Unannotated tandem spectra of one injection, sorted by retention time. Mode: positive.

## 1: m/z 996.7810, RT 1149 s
269.210 <8.0>
364.305 <11.7>
365.288 <23.2>
390.363 <11.6>
391.303 <26.9>
392.337 <16.1>
393.338 <7.5>
648.481 <6.6>
649.464 <21.7>
650.458 <35.6>
651.449 <21.6>
674.501 <7.4>
675.436 <76.0>
676.428 <100.0>
677.442 <93.0>
961.796 <9.2>
978.631 <19.8>
979.618 <97.3>

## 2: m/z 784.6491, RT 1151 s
184.054 <5.4>
283.269 <12.7>
311.219 <4.3>
349.128 <4.7>
390.416 <12.5>
395.182 <2.1>
414.045 <4.2>
418.275 <8.8>
439.425 <55.4>
511.547 <6.8>
601.460 <8.4>
623.778 <4.3>
725.480 <100.0>
767.185 <6.9>
767.726 <11.2>

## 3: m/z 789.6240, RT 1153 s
183.976 <100.0>
184.967 <13.2>
351.109 <9.1>
439.346 <4.2>
461.386 <12.4>
533.306 <31.0>
623.611 <2.3>
645.387 <27.1>

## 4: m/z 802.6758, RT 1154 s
184.818 <3.0>
425.182 <3.2>
478.039 <6.2>
536.536 <12.9>
659.636 <3.9>
746.717 <12.1>
755.501 <6.4>
758.775 <6.2>
759.551 <100.0>
760.091 <6.6>
760.686 <32.0>
784.559 <19.1>

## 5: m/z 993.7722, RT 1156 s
267.144 <7.9>
285.180 <3.3>
293.213 <2.2>
311.193 <3.5>
364.237 <11.0>
390.298 <18.3>
648.373 <30.7>
650.519 <2.1>
673.480 <6.5>
674.434 <100.0>
676.475 <3.2>
958.739 <3.1>
976.599 <28.9>

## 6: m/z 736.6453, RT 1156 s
184.009 <48.9>
185.140 <15.4>
245.273 <6.8>
437.273 <5.6>
439.459 <39.2>
463.427 <100.0>
465.307 <26.5>
465.860 <10.9>
575.524 <86.4>
676.636 <4.8>
707.049 <15.9>

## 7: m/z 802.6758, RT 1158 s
427.280 <9.2>
449.501 <6.5>
462.323 <6.7>
463.273 <2.7>
547.947 <5.2>
575.455 <2.3>
744.545 <2.5>
756.590 <5.0>
759.483 <100.0>
760.200 <15.4>
760.758 <17.6>

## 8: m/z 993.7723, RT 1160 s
267.233 <5.6>
285.192 <3.3>
293.186 <3.7>
311.350 <3.7>
364.241 <9.8>
390.279 <19.1>
648.390 <29.1>
673.389 <4.8>
674.422 <100.0>
676.489 <2.3>
958.708 <2.6>
976.621 <29.7>

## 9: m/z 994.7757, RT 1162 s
265.212 <2.5>
267.267 <10.9>
283.292 <2.4>
285.165 <4.4>
293.268 <4.8>
311.261 <4.8>
364.184 <10.6>
365.264 <3.1>
390.239 <21.9>
391.243 <8.0>
648.389 <34.6>
649.432 <16.5>
674.453 <100.0>
675.441 <59.9>
676.422 <4.0>
959.672 <2.5>
976.590 <21.0>
977.609 <36.5>

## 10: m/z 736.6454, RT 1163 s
184.051 <13.6>
439.455 <47.3>
463.396 <66.2>
465.441 <13.0>
575.524 <100.0>
690.595 <3.7>

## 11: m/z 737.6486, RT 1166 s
184.184 <8.2>
184.999 <7.9>
186.045 <3.9>
201.040 <5.9>
263.226 <18.9>
438.418 <26.3>
439.435 <49.7>
440.375 <58.5>
463.120 <26.3>
464.372 <67.3>
465.375 <15.7>
466.451 <35.5>
537.782 <5.7>
575.538 <18.2>
576.377 <100.0>
689.867 <5.7>
720.272 <27.0>
720.859 <6.0>

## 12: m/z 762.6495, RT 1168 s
183.955 <100.0>
287.284 <2.1>
288.237 <2.9>
289.241 <3.2>
439.313 <9.3>
440.328 <9.6>
441.380 <4.9>
463.302 <10.5>
465.291 <9.3>
489.343 <7.3>
601.523 <29.2>
727.662 <4.1>
745.441 <21.9>

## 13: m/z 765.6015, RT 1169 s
201.194 <3.5>
313.221 <8.1>
327.272 <9.4>
439.436 <10.9>
461.290 <43.0>
487.400 <3.8>
509.289 <100.0>
599.436 <6.2>
621.400 <98.8>

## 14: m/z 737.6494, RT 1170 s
263.274 <9.4>
438.242 <6.2>
439.401 <32.5>
440.411 <56.4>
463.372 <46.5>
464.398 <56.3>
465.153 <11.8>
466.412 <21.8>
575.486 <27.5>
576.427 <100.0>
596.408 <2.2>
702.616 <7.9>
720.459 <10.1>

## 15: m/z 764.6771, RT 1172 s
184.044 <100.0>
185.065 <24.2>
283.172 <11.8>
306.950 <3.5>
461.469 <20.0>
480.509 <3.8>
509.462 <16.4>
602.764 <3.6>
603.562 <9.6>
621.445 <14.3>
742.132 <4.5>
747.708 <16.3>

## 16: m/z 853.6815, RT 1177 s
255.232 <7.6>
283.181 <16.4>
477.324 <9.1>
499.727 <4.3>
523.620 <28.0>
535.500 <8.1>
571.606 <21.7>
579.509 <17.5>
596.503 <5.9>
597.598 <100.0>
599.637 <13.3>
727.545 <3.7>
754.778 <6.2>
755.777 <8.0>
767.721 <12.7>
785.623 <14.8>
793.768 <9.6>
835.735 <26.3>

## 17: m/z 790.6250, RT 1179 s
183.981 <100.0>
184.994 <22.5>
186.085 <7.3>
283.325 <3.7>
311.315 <3.8>
605.451 <24.4>
772.678 <4.3>
773.523 <4.2>

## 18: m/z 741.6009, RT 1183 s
439.411 <10.3>
459.264 <8.7>
461.301 <35.8>
463.429 <13.1>
465.372 <3.4>
485.329 <86.9>
487.377 <16.6>
575.399 <26.4>
597.401 <100.0>

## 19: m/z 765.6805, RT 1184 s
313.242 <5.9>
327.253 <13.6>
439.438 <10.1>
461.439 <32.9>
487.428 <2.5>
509.294 <86.5>
599.578 <3.0>
621.448 <100.0>
740.810 <3.0>

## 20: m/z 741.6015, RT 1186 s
439.294 <7.6>
459.386 <8.8>
461.278 <33.7>
463.430 <15.4>
465.381 <2.4>
485.288 <93.7>
487.394 <13.4>
575.500 <27.9>
597.419 <100.0>

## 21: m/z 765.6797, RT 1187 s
183.946 <17.8>
185.143 <4.4>
270.776 <2.5>
313.329 <11.7>
439.774 <2.3>
461.471 <28.6>
487.324 <7.4>
509.402 <100.0>
599.510 <6.2>
603.683 <3.5>
621.545 <57.9>
677.683 <2.4>
747.808 <5.5>

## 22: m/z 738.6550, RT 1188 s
439.380 <20.5>
440.468 <28.5>
441.375 <9.7>
463.467 <9.0>
464.460 <18.6>
465.431 <62.8>
466.369 <12.5>
576.457 <18.9>
577.497 <100.0>
581.222 <3.1>
599.960 <3.5>
626.490 <2.1>
666.034 <2.5>
705.496 <2.0>
720.232 <4.5>
721.542 <7.5>

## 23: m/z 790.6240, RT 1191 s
183.972 <100.0>
184.986 <27.9>
186.013 <8.9>
283.229 <3.5>
311.366 <2.3>
467.409 <2.5>
468.404 <4.1>
469.431 <3.2>
605.414 <12.6>
629.562 <3.3>
773.211 <4.0>

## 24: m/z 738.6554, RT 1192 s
321.325 <2.3>
439.426 <36.1>
440.463 <21.0>
441.440 <19.3>
463.507 <2.7>
464.325 <16.3>
465.409 <85.0>
467.724 <3.7>
576.421 <15.4>
577.440 <100.0>
586.051 <2.5>
709.135 <2.7>
720.178 <4.6>
720.867 <3.0>
721.534 <4.4>

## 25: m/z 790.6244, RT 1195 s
183.970 <100.0>
184.975 <21.6>
186.068 <7.9>
467.294 <2.7>
468.379 <5.1>
469.524 <2.3>
605.577 <12.5>
772.665 <2.1>
773.584 <6.4>

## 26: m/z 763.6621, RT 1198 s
183.944 <100.0>
184.967 <19.3>
289.304 <2.1>
440.352 <4.0>
463.384 <3.1>
464.499 <4.9>
465.419 <3.7>
466.440 <6.2>
489.579 <2.3>
490.411 <7.3>
601.356 <3.6>
602.541 <13.3>
620.034 <2.2>
728.538 <2.5>
746.542 <16.8>

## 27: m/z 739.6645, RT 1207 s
227.137 <7.3>
313.182 <3.4>
439.200 <29.9>
440.329 <37.6>
457.489 <9.3>
465.453 <16.7>
466.395 <100.0>
511.494 <8.2>
565.321 <7.4>
577.539 <14.7>
578.558 <98.7>
670.091 <4.0>
721.672 <8.6>
722.273 <4.2>

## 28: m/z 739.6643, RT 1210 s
439.455 <17.7>
440.424 <33.5>
456.866 <4.8>
465.424 <30.2>
466.429 <63.9>
577.623 <18.5>
578.493 <100.0>
672.037 <3.1>
721.010 <5.2>

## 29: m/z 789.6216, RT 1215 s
183.958 <100.0>
184.975 <10.0>
287.102 <3.8>
467.400 <11.0>
468.380 <7.1>
487.271 <2.0>
627.454 <2.3>
628.423 <3.1>
771.429 <3.6>
772.551 <5.1>

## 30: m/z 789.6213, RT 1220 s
183.971 <100.0>
184.972 <10.6>
287.152 <3.9>
467.348 <13.3>
468.350 <8.0>
487.408 <2.8>
628.463 <3.1>
771.421 <3.2>
772.404 <6.4>

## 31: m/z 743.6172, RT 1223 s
439.440 <8.5>
461.301 <42.5>
465.295 <22.7>
487.315 <96.3>
577.437 <32.9>
599.417 <100.0>

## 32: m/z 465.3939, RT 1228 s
109.061 <11.3>
120.971 <12.7>
123.021 <5.4>
126.925 <34.3>
135.005 <22.7>
149.020 <12.6>
151.049 <6.4>
163.082 <6.1>
165.182 <4.8>
171.095 <13.9>
172.049 <9.7>
201.049 <7.5>
247.195 <27.6>
265.166 <100.0>
283.097 <5.7>
321.332 <9.9>
391.376 <8.4>
448.142 <3.9>

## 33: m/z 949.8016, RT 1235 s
269.226 <5.3>
285.294 <2.3>
287.221 <3.2>
342.215 <25.2>
626.329 <4.7>
627.337 <2.3>
628.497 <100.0>
630.542 <6.6>
652.441 <6.1>
669.420 <2.1>
914.614 <5.1>
932.617 <43.7>

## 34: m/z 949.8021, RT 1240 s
269.129 <5.6>
285.181 <2.2>
287.227 <4.0>
342.250 <28.9>
366.394 <2.6>
573.499 <2.5>
626.615 <4.1>
628.443 <100.0>
630.445 <5.2>
645.456 <2.5>
652.428 <7.9>
914.630 <5.6>
932.660 <42.3>

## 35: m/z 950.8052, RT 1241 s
269.239 <6.7>
270.292 <2.9>
287.312 <5.6>
342.244 <38.0>
343.251 <14.8>
366.329 <2.6>
626.570 <4.2>
627.580 <4.3>
628.454 <86.8>
629.473 <100.0>
630.530 <5.9>
631.611 <6.3>
652.411 <6.0>
653.580 <9.6>
670.491 <2.1>
915.813 <6.8>
932.755 <22.2>
933.646 <62.7>

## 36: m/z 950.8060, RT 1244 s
269.158 <8.1>
270.285 <4.4>
285.122 <2.5>
287.233 <6.5>
342.229 <40.7>
343.257 <9.6>
626.496 <3.0>
627.473 <2.8>
628.457 <100.0>
629.482 <85.4>
630.466 <3.9>
631.539 <5.6>
652.477 <6.8>
653.468 <6.8>
670.556 <2.3>
915.770 <5.0>
932.725 <26.1>
933.637 <50.0>

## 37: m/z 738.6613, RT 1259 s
416.309 <3.1>
425.454 <4.9>
439.402 <65.8>
465.345 <98.4>
523.463 <5.8>
577.542 <100.0>
581.042 <2.8>
680.323 <3.0>
717.944 <3.0>
720.464 <6.8>
721.422 <33.8>

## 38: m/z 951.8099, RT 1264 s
269.185 <8.0>
270.126 <5.5>
287.269 <3.4>
288.216 <3.5>
342.259 <27.1>
343.249 <23.9>
344.236 <9.4>
627.502 <3.0>
628.441 <31.0>
629.464 <95.0>
630.496 <100.0>
631.624 <4.8>
632.557 <6.2>
653.435 <4.6>
654.442 <11.4>
916.659 <10.7>
934.119 <8.0>
934.682 <84.1>

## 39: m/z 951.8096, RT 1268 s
269.193 <9.3>
270.165 <4.7>
287.182 <4.8>
342.233 <26.4>
343.305 <32.8>
344.230 <7.5>
628.523 <34.8>
629.459 <100.0>
630.475 <99.6>
631.517 <4.9>
632.607 <4.5>
646.418 <4.4>
647.451 <4.0>
653.464 <7.7>
654.453 <5.1>
916.632 <8.4>
933.664 <4.9>
934.653 <93.3>

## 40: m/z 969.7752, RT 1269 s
240.287 <3.3>
266.165 <3.0>
292.332 <2.6>
309.330 <3.8>
311.301 <5.4>
313.336 <10.4>
320.191 <2.3>
367.388 <6.9>
385.280 <2.0>
622.329 <5.0>
623.512 <58.4>
624.420 <100.0>
625.635 <3.2>
646.815 <2.1>
665.684 <2.7>
687.446 <8.2>
696.281 <15.8>
952.730 <30.9>

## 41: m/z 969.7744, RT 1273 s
227.137 <2.2>
293.309 <8.3>
294.353 <3.4>
311.307 <5.9>
312.170 <5.2>
313.298 <12.3>
314.239 <4.6>
333.202 <2.1>
367.281 <4.8>
622.702 <7.1>
623.502 <55.5>
624.435 <100.0>
626.474 <2.3>
696.526 <10.2>
935.042 <2.3>
952.741 <29.3>

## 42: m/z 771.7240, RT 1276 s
447.140 <2.6>
467.181 <3.5>
487.235 <11.1>
489.532 <11.4>
493.410 <3.3>
500.559 <18.3>
526.459 <100.0>
533.813 <3.0>
577.542 <2.6>
754.412 <2.4>

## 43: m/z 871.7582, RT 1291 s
261.089 <3.6>
571.312 <7.7>
572.366 <7.1>
573.462 <24.0>
574.427 <21.4>
575.499 <14.8>
576.504 <16.4>
597.423 <12.7>
598.454 <12.6>
599.398 <21.8>
600.444 <23.4>
602.771 <2.1>
835.634 <5.2>
836.543 <11.6>
853.602 <43.5>
854.599 <100.0>

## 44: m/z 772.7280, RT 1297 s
500.413 <12.0>
501.452 <22.8>
526.437 <40.0>
527.395 <100.0>
755.629 <7.7>

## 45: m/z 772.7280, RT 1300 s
500.467 <12.9>
501.429 <20.8>
526.418 <43.6>
527.422 <100.0>
755.610 <6.5>

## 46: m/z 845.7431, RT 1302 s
243.224 <2.1>
546.427 <4.9>
547.510 <12.6>
548.450 <22.2>
549.432 <9.6>
550.442 <17.4>
571.506 <7.9>
572.475 <15.1>
573.426 <41.8>
574.449 <70.8>
575.491 <6.1>
576.457 <13.7>
577.436 <2.3>
578.368 <5.8>
599.487 <5.4>
600.476 <13.9>
810.688 <13.1>
828.496 <100.0>

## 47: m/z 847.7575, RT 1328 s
264.235 <2.1>
547.274 <16.5>
548.428 <27.5>
549.432 <26.8>
550.405 <52.3>
573.445 <41.3>
574.417 <85.9>
575.509 <44.6>
576.443 <100.0>
577.346 <2.4>
578.434 <6.2>
601.392 <4.7>
602.498 <20.5>
812.479 <10.1>
830.561 <73.6>

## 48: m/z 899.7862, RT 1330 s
575.462 <12.9>
576.471 <27.8>
577.434 <27.0>
578.454 <10.6>
579.550 <5.5>
598.427 <4.1>
599.512 <28.8>
600.511 <17.0>
601.455 <30.3>
602.469 <13.0>
603.448 <4.9>
624.502 <6.0>
625.445 <11.8>
626.461 <4.8>
863.662 <9.0>
864.596 <7.0>
881.650 <100.0>
882.665 <54.9>

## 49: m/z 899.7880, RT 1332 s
575.418 <17.1>
576.546 <27.8>
577.479 <29.8>
578.455 <11.0>
579.473 <5.8>
599.460 <39.0>
600.476 <24.5>
601.455 <30.8>
602.444 <19.3>
603.490 <6.5>
624.465 <6.3>
625.467 <16.6>
626.438 <7.8>
627.524 <6.8>
863.672 <8.8>
864.602 <6.9>
881.526 <100.0>
882.537 <99.8>

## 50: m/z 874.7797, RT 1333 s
573.505 <16.4>
574.490 <31.3>
575.475 <21.1>
576.472 <33.8>
577.467 <7.7>
578.422 <5.1>
599.513 <13.6>
600.449 <28.7>
601.505 <17.8>
602.483 <35.8>
603.419 <5.6>
838.652 <11.2>
856.590 <100.0>
857.573 <20.8>

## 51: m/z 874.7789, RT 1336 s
573.482 <13.3>
574.503 <29.7>
575.519 <19.1>
576.466 <34.4>
577.505 <6.9>
578.482 <5.8>
599.492 <14.8>
600.467 <29.7>
601.479 <18.2>
602.458 <33.8>
603.458 <3.5>
838.640 <10.2>
856.593 <100.0>
857.601 <13.6>

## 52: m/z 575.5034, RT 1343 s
134.997 <28.0>
136.974 <15.4>
148.991 <29.9>
161.041 <21.1>
163.011 <33.4>
175.023 <27.9>
177.057 <17.5>
219.130 <28.7>
237.180 <55.5>
239.120 <32.2>
245.152 <34.6>
263.180 <72.9>
265.190 <56.0>
311.199 <18.1>
313.279 <44.0>
319.186 <100.0>
339.271 <60.4>
501.402 <33.8>

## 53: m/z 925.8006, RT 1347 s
313.174 <9.3>
575.472 <16.1>
576.508 <22.1>
577.480 <30.2>
578.484 <58.1>
579.464 <52.8>
580.505 <14.0>
601.480 <10.0>
602.519 <13.5>
603.444 <9.9>
624.529 <8.6>
625.452 <29.5>
626.435 <12.7>
627.491 <12.7>
651.431 <24.6>
652.496 <9.9>
907.639 <100.0>
908.641 <86.1>

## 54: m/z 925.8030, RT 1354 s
313.259 <8.1>
575.424 <13.1>
576.439 <12.2>
577.460 <25.2>
578.491 <36.0>
579.468 <33.0>
580.442 <9.9>
601.431 <6.6>
602.494 <7.3>
603.511 <8.8>
604.509 <6.6>
625.509 <23.5>
626.512 <18.0>
627.463 <7.6>
651.488 <22.5>
652.483 <13.6>
907.553 <46.1>
908.533 <100.0>

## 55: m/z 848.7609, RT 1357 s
547.409 <11.1>
548.415 <27.1>
549.457 <22.3>
550.490 <40.9>
551.459 <9.0>
573.505 <39.2>
574.444 <80.4>
575.463 <60.4>
576.461 <100.0>
577.485 <25.0>
578.473 <8.2>
601.469 <6.1>
602.437 <17.4>
812.636 <10.1>
813.598 <4.4>
830.113 <11.7>
830.671 <56.0>
831.655 <21.3>

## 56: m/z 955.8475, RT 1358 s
628.493 <4.4>
630.465 <43.1>
632.533 <2.8>
660.523 <10.8>
920.655 <4.8>
937.902 <5.0>
938.719 <100.0>

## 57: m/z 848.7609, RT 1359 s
547.447 <13.8>
548.466 <27.0>
549.489 <31.3>
550.472 <43.8>
551.451 <12.9>
573.465 <33.6>
574.488 <95.1>
575.501 <61.0>
576.464 <100.0>
577.453 <29.0>
578.469 <6.6>
601.460 <6.8>
602.430 <17.5>
812.601 <11.8>
813.628 <5.9>
830.512 <62.5>
831.033 <9.5>
831.651 <21.5>

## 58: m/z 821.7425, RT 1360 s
521.384 <17.6>
522.407 <21.9>
523.449 <14.3>
524.404 <23.6>
547.443 <48.1>
548.490 <64.6>
549.464 <63.7>
550.460 <100.0>
552.558 <2.4>
575.418 <26.9>
576.434 <48.7>
577.443 <4.7>
578.454 <7.0>
786.516 <2.9>
803.457 <3.4>
804.470 <26.4>

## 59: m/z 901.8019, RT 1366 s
351.347 <7.9>
573.417 <10.8>
577.334 <13.0>
578.413 <13.2>
579.519 <17.6>
580.632 <10.8>
597.338 <15.6>
599.417 <14.8>
601.486 <15.9>
602.535 <22.3>
603.529 <7.8>
604.461 <10.0>
619.437 <11.6>
623.383 <10.0>
628.624 <6.9>
645.389 <62.7>
883.756 <7.6>
884.646 <100.0>

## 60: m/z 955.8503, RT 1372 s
628.475 <4.2>
630.514 <46.5>
632.491 <2.0>
660.515 <10.6>
920.706 <4.9>
937.858 <3.2>
938.683 <100.0>

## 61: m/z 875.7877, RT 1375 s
263.196 <2.5>
313.245 <2.2>
573.540 <3.5>
574.553 <10.0>
575.470 <85.9>
576.482 <38.0>
577.463 <51.3>
578.486 <24.5>
579.483 <5.5>
600.419 <6.1>
601.448 <100.0>
602.496 <42.7>
603.486 <26.7>
604.456 <10.0>
839.693 <11.7>
840.728 <4.4>
857.626 <83.7>
858.620 <40.2>

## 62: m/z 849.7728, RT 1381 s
549.466 <36.5>
550.413 <46.9>
551.512 <15.5>
552.549 <15.5>
575.420 <67.3>
576.450 <100.0>
577.485 <37.8>
578.457 <56.2>
603.597 <4.7>
604.499 <6.2>
832.589 <25.0>

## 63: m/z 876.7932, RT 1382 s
313.257 <2.2>
575.441 <37.3>
576.454 <76.9>
577.472 <31.1>
578.464 <41.3>
579.464 <4.0>
601.498 <44.4>
602.477 <100.0>
603.459 <19.1>
604.476 <20.4>
840.611 <10.3>
841.631 <2.4>
858.597 <79.0>
859.613 <13.2>

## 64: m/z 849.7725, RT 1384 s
549.422 <39.0>
550.440 <44.9>
551.504 <10.1>
552.434 <16.1>
575.465 <60.9>
576.412 <100.0>
577.506 <38.1>
578.445 <71.1>
603.223 <2.3>
603.784 <2.7>
604.396 <7.4>
831.547 <3.8>
832.511 <27.6>

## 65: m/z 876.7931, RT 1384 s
313.214 <2.2>
575.504 <42.0>
576.445 <80.0>
577.450 <29.5>
578.477 <45.9>
579.558 <5.3>
601.500 <43.3>
602.461 <100.0>
603.491 <18.3>
604.488 <23.1>
840.619 <10.6>
841.619 <2.1>
858.625 <78.3>
859.737 <12.3>

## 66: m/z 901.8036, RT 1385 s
339.217 <4.1>
576.523 <5.6>
577.468 <14.3>
578.495 <19.7>
579.456 <15.6>
600.526 <4.1>
601.455 <100.0>
602.472 <58.8>
603.481 <29.8>
604.494 <17.4>
626.492 <3.8>
627.480 <11.6>
628.520 <5.6>
629.548 <3.7>
865.651 <7.1>
866.622 <8.5>
883.592 <61.1>
884.567 <55.7>

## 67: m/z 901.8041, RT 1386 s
339.178 <3.1>
575.448 <4.5>
576.549 <4.3>
577.440 <12.7>
578.480 <17.9>
579.486 <16.0>
580.531 <4.2>
600.507 <4.0>
601.481 <100.0>
602.481 <63.8>
603.497 <31.7>
604.496 <20.9>
627.429 <14.3>
628.450 <10.5>
865.676 <7.7>
866.642 <11.8>
883.607 <49.0>
884.616 <70.8>

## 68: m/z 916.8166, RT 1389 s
397.000 <5.6>
549.644 <20.5>
550.355 <24.1>
552.549 <21.2>
575.508 <14.6>
576.510 <100.0>
578.484 <48.3>
587.684 <12.7>
588.772 <22.6>
636.364 <5.5>
647.678 <14.6>
659.273 <5.6>
660.772 <14.3>
787.871 <19.2>
870.547 <88.6>
898.867 <16.8>

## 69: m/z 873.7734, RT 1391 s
550.451 <15.7>
551.620 <9.7>
552.475 <21.0>
573.186 <9.9>
573.712 <8.3>
574.491 <36.2>
575.565 <12.3>
576.463 <15.7>
577.374 <22.6>
578.453 <40.4>
599.479 <17.1>
600.517 <45.7>
601.357 <5.1>
602.553 <12.4>
604.493 <10.2>
838.411 <13.7>
855.587 <7.0>
856.497 <100.0>

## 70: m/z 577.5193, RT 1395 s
134.989 <15.3>
149.020 <14.5>
151.006 <9.9>
163.007 <11.3>
165.028 <7.6>
237.082 <7.2>
239.076 <29.4>
247.172 <29.9>
263.157 <8.2>
264.142 <8.2>
265.161 <100.0>
266.145 <8.6>
313.233 <23.4>
319.184 <10.3>
320.248 <12.9>
321.234 <16.0>
340.202 <8.2>
503.449 <16.1>

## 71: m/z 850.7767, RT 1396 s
549.441 <28.0>
550.415 <52.5>
551.474 <20.9>
552.473 <19.0>
553.473 <4.6>
575.498 <47.2>
576.448 <100.0>
577.471 <53.3>
578.471 <64.3>
579.430 <16.4>
603.489 <3.0>
604.496 <7.9>
832.050 <2.1>
832.622 <17.9>
833.644 <8.4>

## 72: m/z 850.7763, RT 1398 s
549.492 <27.7>
550.444 <52.7>
551.466 <17.3>
552.463 <18.3>
553.469 <4.1>
575.487 <41.4>
576.446 <100.0>
577.477 <46.7>
578.485 <64.0>
579.445 <13.3>
603.475 <2.9>
604.469 <7.5>
832.642 <20.7>
833.630 <6.2>

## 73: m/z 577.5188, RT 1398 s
134.997 <15.4>
148.980 <14.4>
151.014 <7.1>
163.020 <8.8>
165.039 <7.6>
238.274 <7.8>
239.074 <29.9>
247.129 <27.0>
263.098 <8.9>
264.107 <9.0>
265.142 <100.0>
313.226 <22.1>
319.256 <10.6>
320.169 <17.3>
321.208 <17.3>
340.211 <8.5>
502.436 <7.1>
503.364 <13.6>

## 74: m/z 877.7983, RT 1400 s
575.512 <8.4>
576.535 <39.6>
577.412 <57.3>
578.481 <64.4>
579.532 <39.0>
580.483 <24.1>
595.548 <2.6>
601.467 <5.9>
602.513 <34.0>
603.469 <64.4>
604.508 <68.5>
605.583 <15.4>
606.464 <14.7>
621.367 <5.6>
842.359 <10.5>
842.876 <6.5>
859.561 <3.1>
860.568 <100.0>

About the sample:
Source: Mus musculus
MS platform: LTQ-FT Thermo Scientific
Study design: Lipid droplets were isolated from hepatocytes of mice that were fed normal chow, fasted, or fed a high-fat diet. Lipidomic profiles of triacylglycerols and phospholipids were compared to see how nutritional stress changes the lipid droplet lipidome.
Method: TG positive mode LC-MS, LTQ ion trap
Treatment: fed high-fat diet
Genotype: wild type
Material: hepatocyte lipid droplets
Title: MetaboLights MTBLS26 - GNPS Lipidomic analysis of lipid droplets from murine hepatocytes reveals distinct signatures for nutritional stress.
